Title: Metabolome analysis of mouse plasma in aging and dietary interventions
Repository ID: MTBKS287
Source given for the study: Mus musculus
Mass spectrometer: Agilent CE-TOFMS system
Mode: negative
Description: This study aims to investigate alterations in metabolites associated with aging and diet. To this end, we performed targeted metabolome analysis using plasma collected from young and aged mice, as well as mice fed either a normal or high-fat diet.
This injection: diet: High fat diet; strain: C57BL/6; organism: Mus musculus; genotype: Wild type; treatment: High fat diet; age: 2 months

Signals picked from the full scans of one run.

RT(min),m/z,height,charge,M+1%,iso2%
15.63,75.980,1.9e3,-,-,-
15.63,122.125,1.4e3,-,-,-
15.64,135.028,8.2e3,-,-,-
15.64,60.301,5.4e3,-,-,-
15.64,121.278,2.4e3,-,-,-
15.64,92.391,2.1e3,-,-,-
15.65,60.518,4.2e3,-,-,-
15.65,92.190,4.0e3,-,-,-
15.66,120.836,2.8e3,-,-,-
15.66,118.932,1.9e3,-,-,-
15.66,89.024,1.8e3,-,-,-
15.66,121.765,1.5e3,-,-,-
15.67,120.504,4.3e3,-,-,-
15.67,58.918,4.1e3,-,-,-
15.67,118.223,2.0e3,-,-,-
15.67,61.828,1.4e3,-,-,-
15.69,61.861,1.4e3,-,-,-
15.70,92.130,8.0e3,-,-,-
15.70,61.090,3.0e3,-,-,-
15.70,120.958,2.7e3,-,-,-
15.70,60.958,2.5e3,-,-,-
15.72,117.055,2.5e3,-,-,-
15.73,120.664,3.4e3,-,-,-
15.73,106.024,2.0e3,-,-,-
15.75,118.261,2.1e3,-,-,-
15.76,118.205,2.1e3,-,-,-
15.76,61.856,1.5e3,-,-,-
15.77,60.138,8.8e3,-,-,-
15.77,120.203,7.6e3,-,-,-
15.78,134.047,2.4e3,-,-,-
15.78,123.993,1.9e3,-,-,-
15.78,124.039,1.7e3,-,-,-
15.78,61.673,1.6e3,-,-,-
15.79,77.023,2.5e3,-,-,-
15.80,120.843,2.8e3,-,-,-
15.80,61.632,1.7e3,-,-,-
15.80,89.024,1.6e3,-,-,-
15.82,61.386,1.9e3,-,-,-
15.84,121.201,2.5e3,-,-,-
15.84,61.245,2.3e3,-,-,-
15.84,194.983,1.6e3,-,-,-
15.86,121.227,2.3e3,-,-,-
15.86,92.369,2.2e3,-,-,-
15.87,120.459,4.3e3,-,-,-
15.87,60.509,4.2e3,-,-,-
15.88,120.702,3.4e3,-,-,-
15.88,60.863,2.7e3,-,-,-
15.88,61.687,1.8e3,-,-,-
15.90,120.587,3.7e3,-,-,-
15.90,120.945,2.6e3,-,-,-
15.90,194.989,1.5e3,-,-,-
15.92,123.993,1.9e3,-,-,-
15.93,58.971,4.6e3,-,-,-
15.93,62.024,2.5e3,-,-,-
15.94,106.021,1.7e3,-,-,-
15.95,89.024,1.8e3,-,-,-
15.96,60.686,3.5e3,-,-,-
15.97,58.695,4.1e3,-,-,-
15.97,134.043,2.5e3,-,-,-
15.99,58.941,4.7e3,-,-,-
15.99,58.749,4.3e3,-,-,-
15.99,118.971,1.9e3,-,-,-
15.99,124.039,1.7e3,-,-,-
15.99,61.943,1.4e3,-,-,-
16.00,120.664,3.4e3,-,-,-
16.00,194.983,1.7e3,-,-,-
16.02,118.451,2.1e3,-,-,-
16.02,89.028,1.7e3,-,-,-
16.03,118.015,2.1e3,-,-,-
16.03,61.532,1.8e3,-,-,-
16.04,92.223,3.6e3,-,-,-
16.04,61.327,2.2e3,-,-,-
16.04,194.989,1.6e3,-,-,-
16.05,61.190,2.5e3,-,-,-
16.05,121.688,1.7e3,-,-,-
16.06,92.191,3.7e3,-,-,-
16.06,75.980,2.0e3,-,-,-
16.06,121.381,2.0e3,-,-,-
16.06,92.514,1.7e3,-,-,-
16.07,58.687,4.4e3,-,-,-
16.08,144.996,1.6e3,-,-,-
16.09,60.184,7.2e3,-,-,-
16.09,117.958,1.7e3,-,-,-
16.11,61.436,1.9e3,-,-,-
16.11,122.105,1.3e3,-,-,-
16.12,121.560,1.9e3,-,-,-
16.13,91.034,1.9e3,-,-,-
16.14,58.807,4.2e3,-,-,-
16.14,92.191,4.1e3,-,-,-
16.14,167.019,3.4e3,-,-,-
16.14,89.024,1.9e3,-,-,-
16.15,59.932,7.9e3,-,-,-
16.15,92.144,7.8e3,-,-,-
16.15,163.027,2.5e3,-,-,-
16.16,61.500,1.8e3,-,-,-
16.17,61.117,2.7e3,-,-,-
16.17,120.984,2.5e3,-,-,-
16.18,137.042,2.3e3,-,-,-
16.18,121.368,2.1e3,-,-,-
16.18,118.476,2.0e3,-,-,-
16.18,118.704,1.7e3,-,-,-
16.18,152.059,1.7e3,-,-,-
16.19,60.148,7.6e3,-,-,-
16.19,58.563,3.2e3,-,-,-
16.21,58.887,4.1e3,-,-,-
16.21,60.836,2.8e3,-,-,-
16.22,59.950,7.8e3,-,-,-
16.22,61.090,3.3e3,-,-,-
16.23,106.025,1.8e3,-,-,-
16.23,121.817,1.5e3,-,-,-
16.24,120.243,6.1e3,-,-,-
16.24,60.595,3.5e3,-,-,-
16.24,124.040,1.7e3,-,-,-
16.24,121.714,1.6e3,-,-,-
16.25,60.129,9.0e3,-,-,-
16.25,120.830,3.0e3,-,-,-
16.25,118.110,1.9e3,-,-,-
16.26,121.740,1.6e3,-,-,-
16.28,106.021,1.8e3,-,-,-
16.28,152.064,1.6e3,-,-,-
16.31,120.587,3.8e3,-,-,-
16.31,60.777,2.9e3,-,-,-
16.31,118.660,1.9e3,-,-,-
16.31,61.911,1.5e3,-,-,-
16.33,123.989,1.8e3,-,-,-
16.34,123.993,2.1e3,-,-,-
16.34,682.025,2.0e3,-,-,-
16.35,120.173,8.0e3,-,-,-
16.35,58.941,4.8e3,-,-,-
16.35,121.541,1.7e3,-,-,-
16.36,77.996,3.2e3,-,-,-
16.36,61.253,2.2e3,-,-,-
16.36,61.399,2.0e3,-,-,-
16.37,120.351,4.9e3,-,-,-
16.37,121.611,1.8e3,-,-,-
16.41,91.038,1.9e3,-,-,-
16.41,92.486,1.7e3,-,-,-
16.43,58.669,4.1e3,-,-,-
16.44,61.477,1.8e3,-,-,-
16.44,62.066,1.4e3,-,-,-
16.45,118.970,1.7e3,-,-,-
16.45,696.025,1.5e3,-,-,-
16.45,61.815,1.5e3,-,-,-
16.45,73.030,1.4e3,-,-,-
16.46,60.166,6.9e3,-,-,-
16.46,60.958,2.5e3,-,-,-
16.46,89.024,2.0e3,-,-,-
16.47,146.044,5.6e3,-,-,-
16.48,60.478,4.3e3,-,-,-
16.49,58.558,3.4e3,-,-,-
16.49,62.085,1.4e3,-,-,-
16.51,60.473,4.2e3,-,-,-
16.51,61.363,2.0e3,-,-,-
16.51,144.996,1.5e3,-,-,-
16.52,61.263,2.3e3,-,-,-
16.52,106.021,1.7e3,-,-,-
16.53,61.172,2.6e3,-,-,-
16.53,118.881,1.7e3,-,-,-
16.55,118.388,1.9e3,-,-,-
16.55,124.040,1.7e3,-,-,-
16.57,137.047,1.8e3,-,-,-
16.57,121.727,1.6e3,-,-,-
16.57,89.028,1.6e3,-,-,-
16.58,58.767,4.4e3,-,-,-
16.58,118.016,2.0e3,-,-,-
16.60,121.149,3.0e3,-,-,-
16.60,61.381,2.0e3,-,-,-
16.61,118.110,2.0e3,-,-,-
16.61,61.527,1.9e3,-,-,-
16.62,61.281,2.2e3,-,-,-
16.63,118.526,2.1e3,-,-,-
16.64,60.681,3.3e3,-,-,-
16.64,122.151,1.4e3,-,-,-
16.65,194.984,1.5e3,-,-,-
16.66,60.586,3.7e3,-,-,-
16.67,123.991,2.2e3,-,-,-
16.67,118.135,2.1e3,-,-,-
16.67,61.422,1.8e3,-,-,-
16.68,120.287,5.6e3,-,-,-
16.70,59.949,7.7e3,-,-,-
16.71,60.202,6.4e3,-,-,-
16.71,60.804,2.9e3,-,-,-
16.71,60.908,2.7e3,-,-,-
16.71,121.259,2.5e3,-,-,-
16.71,118.084,2.0e3,-,-,-
16.72,106.025,1.8e3,-,-,-
16.73,60.184,7.0e3,-,-,-
16.73,92.436,2.0e3,-,-,-
16.74,124.035,1.7e3,-,-,-
16.74,92.582,1.5e3,-,-,-
16.75,106.021,1.7e3,-,-,-
16.76,62.028,2.4e3,-,-,-
16.76,121.733,1.6e3,-,-,-
16.77,61.358,1.9e3,-,-,-
16.78,60.953,2.5e3,-,-,-
16.78,389.105,2.3e3,-,-,-
16.80,195.052,3.4e3,-,-,-
16.80,196.046,2.4e3,-,-,-
16.80,256.049,1.9e3,-,-,-
16.80,118.540,1.9e3,-,-,-
